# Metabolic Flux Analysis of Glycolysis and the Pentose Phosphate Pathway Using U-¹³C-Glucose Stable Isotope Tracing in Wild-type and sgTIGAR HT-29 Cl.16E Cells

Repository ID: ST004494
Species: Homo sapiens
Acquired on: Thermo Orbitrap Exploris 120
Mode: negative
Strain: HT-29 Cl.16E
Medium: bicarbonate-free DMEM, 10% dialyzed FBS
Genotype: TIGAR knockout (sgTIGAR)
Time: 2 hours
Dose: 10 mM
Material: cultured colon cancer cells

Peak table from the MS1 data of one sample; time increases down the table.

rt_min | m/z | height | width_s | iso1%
5.68 | 85.0295 | 2.6e5 | 2 | -
5.68 | 243.0986 | 2.2e5 | 2 | -
5.68 | 111.0088 | 1.7e6 | 8 | -
5.68 | 198.9174 | 7.9e5 | 2 | -
5.68 | 453.0181 | 7.7e5 | 2 | -
5.68 | 336.0694 | 7.2e5 | 2 | -
5.68 | 160.0252 | 4.4e5 | 2 | -
5.68 | 572.9770 | 2.8e5 | 1 | -
5.68 | 173.0092 | 2.5e5 | 2 | -
5.68 | 113.0155 | 2.5e5 | 1 | -
5.69 | 96.9603 | 1.8e6 | 1 | -
5.69 | 426.0127 | 1.6e6 | 1 | 12
5.69 | 431.0291 | 5.8e5 | 1 | -
5.69 | 174.9468 | 4.4e5 | 1 | -
5.69 | 550.9953 | 3.3e5 | 1 | -
5.69 | 168.9812 | 2.7e5 | 1 | -
5.69 | 232.0131 | 2.0e5 | 1 | -
5.69 | 291.0834 | 1.9e5 | 2 | -
5.69 | 202.9689 | 8.1e5 | 2 | -
5.69 | 267.9620 | 3.0e5 | 3 | -
5.69 | 87.0088 | 2.4e5 | 2 | -
5.70 | 393.1086 | 5.6e5 | 2 | -
5.70 | 610.7996 | 4.2e5 | 4 | -
5.70 | 275.0448 | 3.9e5 | 2 | -
5.70 | 804.2180 | 3.7e5 | 2 | 43
5.70 | 338.9887 | 3.6e5 | 6 | -
5.70 | 188.9533 | 2.0e5 | 5 | -
5.70 | 390.9003 | 1.8e6 | 5 | -
5.70 | 174.9469 | 1.0e6 | 5 | -
5.70 | 80.9633 | 9.4e5 | 4 | -
5.70 | 202.9322 | 6.1e5 | 3 | -
5.70 | 260.9391 | 5.5e5 | 4 | -
5.70 | 397.8897 | 5.4e5 | 3 | -
5.70 | 318.9199 | 5.0e5 | 4 | -
5.70 | 300.9093 | 3.6e5 | 2 | -
5.70 | 160.9297 | 3.3e5 | 3 | -
5.70 | 554.7788 | 2.9e5 | 4 | -
5.70 | 428.8560 | 2.8e5 | 4 | -
5.70 | 258.9265 | 2.8e5 | 4 | -
5.70 | 732.7217 | 2.0e5 | 4 | -
